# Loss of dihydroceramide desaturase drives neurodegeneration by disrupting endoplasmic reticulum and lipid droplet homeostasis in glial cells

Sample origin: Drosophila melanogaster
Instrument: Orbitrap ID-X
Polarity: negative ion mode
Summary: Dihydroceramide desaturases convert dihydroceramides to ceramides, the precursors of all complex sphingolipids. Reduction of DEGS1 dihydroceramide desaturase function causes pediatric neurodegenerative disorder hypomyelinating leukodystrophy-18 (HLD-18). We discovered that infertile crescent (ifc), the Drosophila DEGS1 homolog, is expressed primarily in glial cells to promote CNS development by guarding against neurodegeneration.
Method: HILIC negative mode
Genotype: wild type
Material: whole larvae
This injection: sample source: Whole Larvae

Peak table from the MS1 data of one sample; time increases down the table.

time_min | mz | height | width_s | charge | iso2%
7.27 | 90.010 | 3.1e4 | 4 | 1 | -
7.27 | 116.929 | 2.2e4 | 15 | - | -
7.27 | 157.052 | 1.8e4 | 3 | - | -
7.27 | 121.029 | 1.6e4 | 42 | - | -
7.29 | 282.020 | 1.6e4 | 8 | 2 | -
7.30 | 526.119 | 2.0e4 | 6 | 1 | -
7.30 | 118.051 | 2.0e4 | 3 | - | -
7.30 | 566.049 | 1.3e4 | 7 | 1 | -
7.31 | 260.125 | 1.5e5 | 8 | 1 | -
7.31 | 96.960 | 4.2e4 | 3 | - | -
7.31 | 221.060 | 3.5e4 | 7 | - | -
7.32 | 116.035 | 3.0e4 | 18 | - | -
7.32 | 99.020 | 6.7e4 | 3 | - | -
7.32 | 97.041 | 3.3e4 | 3 | - | -
7.33 | 112.052 | 6.2e4 | 4 | - | -
7.33 | 162.049 | 1.2e4 | 19 | - | -
7.34 | 565.047 | 9.8e4 | 6 | - | -
7.34 | 101.024 | 3.3e4 | 7 | - | -
7.34 | 288.070 | 1.6e4 | 9 | - | -
7.34 | 533.184 | 1.6e4 | 6 | - | -
7.34 | 770.260 | 1.5e4 | 6 | - | -
7.39 | 88.040 | 1.8e5 | 2 | - | -
7.39 | 112.052 | 6.0e4 | 5 | - | -
7.39 | 74.025 | 4.5e4 | 6 | - | -
7.39 | 116.035 | 3.2e4 | 4 | - | -
7.39 | 100.986 | 2.2e4 | 26 | - | -
7.39 | 83.025 | 4.6e4 | 3 | - | -
7.39 | 141.021 | 3.0e4 | 10 | - | -
7.41 | 180.522 | 1.6e4 | 8 | - | -
7.42 | 319.043 | 3.0e4 | 9 | 1 | -
7.43 | 96.970 | 5.6e4 | 5 | - | -
7.43 | 184.002 | 1.4e4 | 8 | - | -
7.44 | 116.035 | 2.9e4 | 3 | - | -
7.46 | 217.119 | 1.0e5 | 8 | 1 | -
7.46 | 271.105 | 2.9e4 | 8 | 1 | -
7.46 | 235.076 | 2.1e4 | 8 | 1 | -
7.49 | 203.020 | 5.6e4 | 3 | - | -
7.50 | 134.047 | 5.4e4 | 8 | - | -
7.50 | 93.001 | 3.1e4 | 19 | - | -
7.50 | 141.021 | 2.9e4 | 3 | - | -
7.52 | 199.001 | 8.7e4 | 3 | - | -
7.52 | 88.988 | 1.6e4 | 9 | - | -
7.53 | 203.020 | 6.3e4 | 7 | - | -
7.53 | 98.025 | 3.0e4 | 3 | - | -
7.53 | 202.071 | 2.0e4 | 2 | - | -
7.53 | 138.031 | 1.2e4 | 38 | - | -
7.54 | 160.962 | 1.6e4 | 4 | - | -
7.55 | 237.125 | 1.6e4 | 2 | - | -
7.55 | 121.041 | 3.1e4 | 48 | - | -
7.55 | 521.067 | 2.7e4 | 2 | - | -
7.55 | 956.108 | 2.1e4 | 2 | - | -
7.55 | 125.024 | 1.6e4 | 40 | - | -
7.55 | 74.991 | 1.2e4 | 2 | - | -
7.56 | 201.070 | 3.4e4 | 3 | - | -
7.56 | 148.040 | 3.0e4 | 61 | - | -
7.56 | 541.035 | 2.4e4 | 3 | - | -
7.56 | 168.991 | 2.2e4 | 6 | - | -
7.57 | 283.264 | 1.3e5 | 11 | 1 | -
7.57 | 779.083 | 8.0e4 | 4 | - | -
7.57 | 112.052 | 6.3e4 | 11 | - | -
7.57 | 141.021 | 4.6e4 | 10 | - | -
7.57 | 123.902 | 3.4e4 | 16 | - | -
7.57 | 157.052 | 2.1e4 | 3 | - | -
7.57 | 178.051 | 1.8e5 | 15 | - | -
7.57 | 255.233 | 1.7e5 | 12 | 1 | -
7.57 | 199.002 | 1.7e5 | 5 | - | -
7.57 | 503.162 | 1.5e5 | 5 | 1 | -
7.57 | 780.092 | 1.1e5 | 4 | - | -
7.57 | 356.989 | 1.1e5 | 5 | - | -
7.57 | 876.099 | 5.0e4 | 3 | - | -
7.57 | 955.925 | 4.5e4 | 3 | - | -
7.57 | 425.080 | 3.8e4 | 5 | - | -
7.57 | 101.024 | 3.0e4 | 15 | - | -
7.57 | 118.051 | 2.9e4 | 60 | - | -
7.58 | 202.089 | 1.5e5 | 3 | - | -
7.58 | 202.063 | 9.4e4 | 4 | - | -
7.58 | 202.060 | 9.1e4 | 4 | - | -
7.58 | 202.102 | 8.9e4 | 3 | - | -
7.58 | 202.090 | 8.6e4 | 2 | - | -
7.58 | 202.091 | 8.3e4 | 2 | - | -
7.58 | 202.093 | 8.0e4 | 3 | - | -
7.58 | 202.065 | 8.0e4 | 3 | - | -
7.58 | 91.030 | 4.5e4 | 29 | - | -
7.58 | 876.181 | 2.7e4 | 5 | - | -
7.58 | 116.025 | 2.3e4 | 11 | - | -
7.58 | 201.656 | 1.8e4 | 3 | - | -
7.59 | 202.057 | 1.6e5 | 3 | - | -
7.59 | 173.488 | 1.6e5 | 3 | - | -
7.59 | 202.067 | 1.3e5 | 2 | - | -
7.59 | 83.025 | 6.3e4 | 8 | - | -
7.59 | 955.562 | 5.3e4 | 3 | - | -
7.59 | 956.018 | 4.7e4 | 3 | - | -
7.59 | 764.202 | 4.3e4 | 4 | - | -
7.59 | 76.970 | 4.0e4 | 22 | - | -
7.59 | 281.249 | 3.7e4 | 15 | - | -
7.59 | 542.046 | 3.3e4 | 3 | - | -
7.59 | 763.193 | 3.0e4 | 5 | - | -
7.59 | 143.108 | 3.0e4 | 11 | - | -
7.59 | 925.039 | 2.6e4 | 4 | - | -
7.60 | 128.035 | 1.8e5 | 22 | 1 | -
7.60 | 202.072 | 1.4e5 | 2 | - | -
7.60 | 955.742 | 5.0e4 | 4 | - | -
7.60 | 119.025 | 4.3e4 | 27 | - | -
7.60 | 98.956 | 2.3e4 | 4 | - | -
7.60 | 781.103 | 1.6e5 | 4 | - | -
7.60 | 91.022 | 1.6e5 | 35 | 1 | -
7.60 | 282.015 | 1.0e5 | 13 | - | -
7.60 | 74.025 | 5.7e4 | 21 | - | -
7.60 | 956.109 | 5.1e4 | 4 | - | -
7.60 | 98.025 | 4.3e4 | 15 | - | -
7.60 | 955.653 | 4.3e4 | 4 | - | -
7.60 | 112.986 | 3.9e4 | 34 | - | -
7.60 | 358.009 | 2.5e4 | 1 | - | -
7.60 | 87.009 | 2.0e4 | 17 | - | -
7.61 | 181.070 | 1.2e5 | 9 | - | -
7.61 | 523.079 | 7.1e4 | 8 | - | -
7.61 | 665.215 | 5.1e4 | 5 | - | -
7.61 | 135.045 | 4.6e4 | 105 | - | -
7.61 | 225.186 | 3.4e4 | 21 | - | -
7.61 | 911.624 | 3.3e4 | 2 | - | -
7.62 | 955.835 | 3.7e4 | 1 | - | -
7.62 | 134.061 | 2.1e4 | 18 | - | -
7.62 | 121.029 | 2.0e4 | 44 | - | -
7.62 | 157.052 | 2.0e4 | 10 | - | -
7.62 | 179.054 | 1.9e4 | 17 | - | -
7.62 | 241.012 | 1.5e4 | 2 | - | -
7.63 | 80.963 | 1.3e4 | 5 | - | -
7.63 | 107.025 | 1.7e4 | 4 | - | -
7.64 | 96.970 | 1.4e5 | 2 | - | -
7.64 | 130.014 | 6.0e4 | 5 | - | -
7.64 | 260.051 | 1.2e4 | 3 | - | -
7.65 | 261.030 | 5.6e4 | 10 | - | -
7.65 | 260.044 | 4.1e4 | 7 | - | -
7.65 | 119.050 | 3.1e4 | 7 | - | -
7.65 | 93.035 | 2.1e4 | 6 | - | -
7.65 | 260.046 | 3.3e4 | 6 | - | -
7.66 | 764.206 | 1.5e4 | 7 | - | -
7.68 | 782.116 | 1.7e5 | 4 | 1 | -
7.68 | 163.040 | 3.5e4 | 8 | - | -
7.68 | 543.058 | 3.0e4 | 5 | - | -
7.69 | 88.040 | 1.8e5 | 15 | - | -
7.71 | 141.021 | 3.4e4 | 3 | - | -
7.72 | 125.024 | 1.9e4 | 17 | - | -
7.72 | 114.056 | 1.2e5 | 20 | - | -
7.73 | 178.051 | 1.5e5 | 2 | - | -
7.73 | 205.035 | 1.4e5 | 3 | - | -
7.73 | 260.027 | 5.2e4 | 2 | - | -
7.74 | 83.025 | 5.0e4 | 15 | - | -
7.74 | 90.010 | 3.8e4 | 26 | - | -
7.74 | 926.257 | 2.2e4 | 7 | 1 | -
7.75 | 205.035 | 1.4e5 | 4 | 1 | -
7.75 | 358.000 | 7.5e4 | 8 | - | -
7.77 | 103.040 | 2.4e4 | 10 | - | -
7.78 | 184.986 | 6.1e4 | 3 | 1 | -
7.78 | 522.078 | 2.0e4 | 2 | - | -
7.78 | 157.052 | 1.7e4 | 2 | - | -
7.79 | 133.014 | 1.2e5 | 2 | - | -
7.79 | 341.108 | 8.4e4 | 3 | 1 | -
7.79 | 88.988 | 4.5e4 | 8 | - | -
7.79 | 147.030 | 1.9e4 | 5 | - | -
7.80 | 91.030 | 3.4e4 | 4 | - | -
7.80 | 356.989 | 1.8e4 | 8 | - | -
7.80 | 194.928 | 2.2e4 | 6 | - | -
7.81 | 665.215 | 1.7e5 | 9 | 1 | 6
7.81 | 119.025 | 3.0e4 | 3 | - | -
7.81 | 118.942 | 1.4e4 | 9 | - | -
7.81 | 282.953 | 1.3e4 | 6 | - | -
7.82 | 98.956 | 3.8e4 | 7 | - | -
7.82 | 161.045 | 1.5e4 | 18 | - | -
7.82 | 260.029 | 1.5e4 | 4 | - | -
7.82 | 260.030 | 1.4e4 | 4 | - | -
7.83 | 184.986 | 7.6e4 | 7 | - | -
7.83 | 74.025 | 3.5e4 | 5 | - | -
7.83 | 166.054 | 2.0e4 | 17 | - | -
7.83 | 157.052 | 1.6e4 | 4 | - | -
7.84 | 98.956 | 2.8e4 | 4 | - | -
7.85 | 203.104 | 1.1e5 | 4 | 1 | -
7.85 | 421.075 | 1.0e5 | 7 | 1 | 3
7.86 | 91.030 | 3.0e4 | 4 | - | -
7.86 | 123.902 | 2.2e4 | 9 | - | -
7.87 | 88.040 | 1.5e5 | 2 | - | -
7.87 | 112.986 | 1.9e4 | 3 | - | -
7.89 | 505.990 | 3.0e4 | 9 | - | -
7.89 | 174.957 | 2.0e4 | 12 | - | -
7.89 | 253.071 | 1.4e4 | 9 | - | -
7.90 | 96.970 | 3.3e4 | 3 | - | -
7.91 | 78.959 | 5.5e4 | 4 | - | -
7.93 | 88.041 | 1.3e5 | 3 | - | -
7.93 | 91.022 | 1.0e5 | 4 | - | -
7.94 | 665.216 | 5.3e4 | 6 | 1 | -
7.94 | 93.001 | 3.2e4 | 11 | - | -
7.94 | 426.022 | 1.2e4 | 7 | - | -
7.95 | 303.039 | 6.0e4 | 7 | 1 | -
7.95 | 174.957 | 2.5e4 | 5 | - | -
7.96 | 91.030 | 3.0e4 | 5 | - | -
7.96 | 157.052 | 1.8e4 | 7 | - | -
7.98 | 116.072 | 2.7e4 | 6 | - | -
8.00 | 112.052 | 6.3e4 | 4 | - | -
8.00 | 83.025 | 5.1e4 | 6 | - | -
8.00 | 74.025 | 4.3e4 | 2 | - | -
8.00 | 91.030 | 3.8e4 | 11 | 1 | -
8.00 | 119.025 | 3.6e4 | 5 | - | -
8.00 | 742.069 | 2.5e4 | 5 | 1 | 6
8.00 | 156.946 | 2.4e4 | 10 | - | -
8.00 | 166.054 | 2.2e4 | 25 | - | -
8.00 | 148.040 | 2.0e4 | 10 | - | -
8.00 | 275.089 | 2.0e4 | 6 | 1 | -
8.00 | 82.030 | 1.7e4 | 49 | - | -
8.00 | 159.031 | 1.4e4 | 9 | - | -
8.00 | 426.022 | 1.2e4 | 4 | - | -
8.01 | 128.035 | 1.5e5 | 8 | - | -
8.01 | 91.022 | 1.4e5 | 13 | 1 | 4
8.01 | 89.024 | 1.2e5 | 13 | - | -
8.01 | 99.020 | 9.0e4 | 37 | 1 | -
8.01 | 97.041 | 4.5e4 | 21 | 1 | -
8.01 | 90.010 | 3.5e4 | 5 | - | -
8.01 | 141.021 | 3.4e4 | 10 | - | -
8.01 | 113.036 | 3.2e4 | 5 | - | -
8.01 | 116.035 | 3.1e4 | 15 | 1 | -
8.01 | 103.040 | 2.7e4 | 16 | - | -
8.01 | 112.986 | 2.7e4 | 20 | - | -
8.01 | 100.986 | 2.5e4 | 27 | - | -
8.01 | 157.052 | 2.2e4 | 8 | 1 | -
8.01 | 114.020 | 1.4e4 | 28 | - | -
8.01 | 111.020 | 1.4e4 | 117 | - | -
8.01 | 132.020 | 1.4e4 | 55 | - | -
8.01 | 289.068 | 1.2e4 | 4 | - | -
8.02 | 98.025 | 4.1e4 | 19 | - | -
8.02 | 198.125 | 1.3e4 | 7 | - | -
8.05 | 90.010 | 2.9e4 | 12 | - | -
8.05 | 145.098 | 2.3e4 | 6 | - | -
8.06 | 96.960 | 1.3e5 | 2 | - | -
8.06 | 113.036 | 2.8e4 | 49 | - | -
8.06 | 282.107 | 2.8e4 | 7 | 1 | -
8.07 | 116.929 | 2.4e4 | 13 | - | -
8.10 | 83.025 | 3.8e4 | 2 | - | -
8.11 | 156.946 | 3.7e4 | 5 | - | -
8.11 | 93.001 | 2.5e4 | 2 | - | -
8.11 | 87.009 | 1.9e4 | 18 | - | -
8.14 | 87.009 | 4.5e4 | 2 | - | -
8.15 | 98.025 | 2.9e4 | 4 | - | -
8.16 | 156.946 | 1.0e5 | 3 | - | -
8.16 | 827.271 | 1.4e4 | 16 | 1 | -
8.16 | 174.957 | 1.5e5 | 3 | - | -
8.16 | 96.960 | 5.8e4 | 4 | - | -
8.17 | 89.025 | 8.7e4 | 3 | - | -
8.17 | 85.030 | 3.0e4 | 4 | - | -
8.17 | 76.970 | 2.9e4 | 22 | - | -
8.19 | 99.020 | 5.8e4 | 3 | - | -
8.19 | 147.030 | 4.9e4 | 4 | - | -
8.20 | 178.051 | 1.2e5 | 2 | 1 | -
8.21 | 130.087 | 6.0e4 | 4 | - | -
8.21 | 91.030 | 3.1e4 | 3 | - | -
8.21 | 119.025 | 2.8e4 | 18 | - | -
8.21 | 228.967 | 2.1e4 | 7 | - | -
8.21 | 173.009 | 9.0e4 | 5 | 1 | -
8.21 | 168.999 | 8.6e4 | 8 | 1 | 14
8.21 | 405.017 | 8.1e4 | 5 | 1 | 10
8.21 | 231.000 | 5.8e4 | 7 | 1 | 10
8.21 | 147.030 | 5.1e4 | 7 | - | -
8.21 | 114.996 | 4.5e4 | 8 | - | -
8.21 | 294.994 | 4.2e4 | 6 | - | -
8.21 | 246.978 | 3.4e4 | 6 | 1 | -
8.21 | 217.016 | 3.1e4 | 7 | - | -
8.21 | 213.990 | 2.8e4 | 7 | - | -
8.21 | 103.040 | 2.4e4 | 7 | - | -
8.21 | 597.046 | 2.2e4 | 6 | 1 | 21
8.21 | 273.011 | 2.0e4 | 7 | 1 | 16
8.21 | 127.990 | 1.7e4 | 10 | - | -
8.21 | 405.029 | 1.7e4 | 6 | - | -
8.21 | 136.002 | 1.6e4 | 6 | - | -
8.21 | 203.947 | 1.5e4 | 8 | - | -
8.21 | 173.488 | 1.5e4 | 4 | - | -
8.22 | 126.989 | 1.7e5 | 6 | 1 | 13
8.22 | 95.006 | 6.5e4 | 4 | - | -
8.22 | 90.971 | 4.8e4 | 9 | - | -
8.22 | 420.994 | 1.5e4 | 7 | 1 | -
8.22 | 184.977 | 1.3e4 | 7 | - | -
8.23 | 87.009 | 1.1e5 | 6 | 1 | -
8.23 | 129.019 | 7.1e4 | 6 | - | -
8.23 | 85.030 | 5.1e4 | 8 | 1 | -
8.23 | 141.021 | 2.6e4 | 6 | - | -
8.23 | 74.994 | 2.1e4 | 8 | - | -
8.23 | 86.975 | 1.5e4 | 4 | - | -
8.23 | 173.489 | 1.3e4 | 14 | - | -
8.25 | 130.087 | 6.8e4 | 3 | - | -
8.25 | 405.030 | 1.6e4 | 5 | - | -
8.25 | 157.014 | 1.2e4 | 7 | - | -
8.26 | 191.024 | 5.3e4 | 6 | - | -
8.26 | 90.010 | 3.0e4 | 9 | - | -
8.26 | 91.030 | 2.8e4 | 4 | - | -
8.26 | 175.025 | 5.8e4 | 9 | 1 | -
8.26 | 98.025 | 2.9e4 | 7 | 1 | -
8.26 | 157.052 | 1.4e4 | 3 | - | -
8.27 | 93.001 | 2.5e4 | 6 | 1 | -
8.28 | 87.009 | 1.1e5 | 7 | - | -
8.28 | 83.025 | 3.5e4 | 2 | - | -
8.28 | 141.021 | 2.7e4 | 3 | - | -
8.28 | 134.047 | 2.0e4 | 11 | - | -
8.28 | 388.953 | 1.6e4 | 8 | - | -
8.28 | 366.984 | 1.2e4 | 6 | - | -
8.29 | 130.087 | 6.5e4 | 3 | - | -
8.29 | 191.029 | 1.2e4 | 8 | - | -
8.30 | 86.975 | 2.7e4 | 4 | - | -
8.30 | 78.959 | 2.0e4 | 9 | - | -
8.31 | 91.022 | 1.2e5 | 15 | - | -
8.31 | 112.986 | 2.0e4 | 16 | - | -
8.32 | 96.960 | 5.3e4 | 5 | - | -
8.33 | 89.025 | 8.0e4 | 4 | - | -
8.36 | 93.001 | 2.7e4 | 8 | - | -
8.36 | 98.025 | 2.7e4 | 4 | - | -
8.38 | 130.087 | 8.1e4 | 4 | - | -
8.39 | 180.067 | 1.7e5 | 2 | 1 | -
8.39 | 96.970 | 1.6e5 | 2 | - | -
8.39 | 147.030 | 1.3e5 | 2 | - | -
8.39 | 259.023 | 1.2e5 | 2 | - | -
8.39 | 114.056 | 1.1e5 | 11 | - | -
8.39 | 96.960 | 9.2e4 | 2 | - | -
8.39 | 78.959 | 8.1e4 | 2 | - | -
8.39 | 154.062 | 3.8e4 | 2 | - | -
8.39 | 117.019 | 3.7e4 | 5 | - | -
8.39 | 115.004 | 3.7e4 | 2 | - | -
8.39 | 119.025 | 3.6e4 | 3 | 1 | -
8.39 | 145.062 | 3.5e4 | 2 | - | -
8.39 | 91.030 | 3.2e4 | 3 | - | -
8.39 | 146.046 | 2.5e4 | 2 | - | -
8.39 | 217.016 | 2.2e4 | 2 | - | -
8.39 | 101.024 | 2.0e4 | 17 | - | -
8.39 | 173.489 | 1.3e4 | 3 | - | -
8.39 | 88.040 | 1.4e5 | 16 | - | -
8.39 | 128.035 | 1.4e5 | 4 | - | -
8.39 | 112.052 | 5.4e4 | 18 | - | -
8.39 | 141.021 | 3.5e4 | 11 | - | -
8.39 | 74.025 | 3.3e4 | 20 | - | -
8.39 | 123.902 | 2.8e4 | 11 | - | -
8.39 | 214.937 | 2.3e4 | 72 | 1 | -
8.39 | 103.040 | 2.2e4 | 28 | 1 | -
8.39 | 166.054 | 1.8e4 | 49 | - | -
8.39 | 744.087 | 1.7e4 | 8 | - | -
8.39 | 371.539 | 1.5e4 | 7 | - | -
8.43 | 86.975 | 3.5e4 | 10 | - | -
8.43 | 91.030 | 2.8e4 | 3 | - | -
8.43 | 119.025 | 2.8e4 | 4 | - | -
8.44 | 98.025 | 2.4e4 | 4 | - | -
8.44 | 78.959 | 1.9e4 | 3 | - | -
8.46 | 88.041 | 1.0e5 | 3 | - | -
8.47 | 93.010 | 2.0e5 | 4 | - | -
8.47 | 97.041 | 2.7e4 | 5 | - | -
8.48 | 114.056 | 7.4e4 | 4 | - | -
8.52 | 93.001 | 2.6e4 | 5 | - | -
8.54 | 178.051 | 9.8e4 | 7 | - | -
8.54 | 350.920 | 3.8e4 | 28 | - | -
8.54 | 78.959 | 1.6e4 | 2 | - | -
8.54 | 157.052 | 1.5e4 | 12 | - | -
8.56 | 91.030 | 2.5e4 | 8 | - | -
8.56 | 119.025 | 2.4e4 | 10 | - | -
8.59 | 89.025 | 6.5e4 | 4 | - | -
8.64 | 112.052 | 4.4e4 | 4 | - | -
8.64 | 112.986 | 1.7e4 | 10 | - | -
8.65 | 96.960 | 3.3e4 | 5 | - | -
8.65 | 97.041 | 3.0e4 | 9 | - | -
8.66 | 178.051 | 9.5e4 | 5 | - | -
8.66 | 173.009 | 6.2e4 | 12 | 1 | -
8.66 | 196.939 | 4.2e4 | 50 | - | -
8.66 | 101.024 | 1.5e4 | 9 | - | -
8.67 | 98.025 | 2.8e4 | 10 | - | -
8.67 | 118.051 | 1.5e4 | 15 | - | -
8.69 | 114.056 | 6.5e4 | 3 | - | -
8.69 | 100.986 | 1.8e4 | 7 | - | -
8.71 | 91.030 | 2.7e4 | 6 | - | -
8.73 | 129.019 | 4.5e4 | 12 | 1 | -
8.73 | 141.021 | 2.6e4 | 7 | - | -
8.73 | 85.030 | 1.4e4 | 9 | 1 | -
8.78 | 178.051 | 9.7e4 | 11 | - | -
8.80 | 93.009 | 2.0e5 | 6 | - | -
8.80 | 91.030 | 2.4e4 | 3 | - | -
8.82 | 119.025 | 2.4e4 | 16 | - | -
8.82 | 101.024 | 1.4e4 | 3 | - | -
8.82 | 116.929 | 1.4e4 | 4 | - | -
8.83 | 78.959 | 1.2e4 | 8 | - | -
8.84 | 98.025 | 2.6e4 | 4 | - | -
8.84 | 100.986 | 1.9e4 | 6 | - | -
8.86 | 97.041 | 2.7e4 | 3 | - | -
8.87 | 116.929 | 1.3e4 | 6 | - | -
8.87 | 95.980 | 1.2e4 | 16 | - | -
8.88 | 128.035 | 1.1e5 | 5 | - | -
8.90 | 111.009 | 3.3e4 | 6 | - | -
8.90 | 112.986 | 1.9e4 | 22 | - | -
8.91 | 116.035 | 1.6e4 | 10 | - | -
8.97 | 231.032 | 1.8e4 | 7 | - | -
8.98 | 74.025 | 2.8e4 | 56 | - | -
8.98 | 119.025 | 2.3e4 | 5 | - | -
8.98 | 113.036 | 2.0e4 | 9 | - | -
8.99 | 128.035 | 1.1e5 | 20 | - | -
8.99 | 112.052 | 4.6e4 | 16 | - | -
8.99 | 93.001 | 3.0e4 | 33 | - | -
8.99 | 463.070 | 1.8e4 | 7 | 1 | -
8.99 | 116.035 | 1.7e4 | 4 | - | -
8.99 | 118.051 | 1.5e4 | 14 | - | -
9.00 | 462.067 | 1.6e5 | 7 | 1 | 3
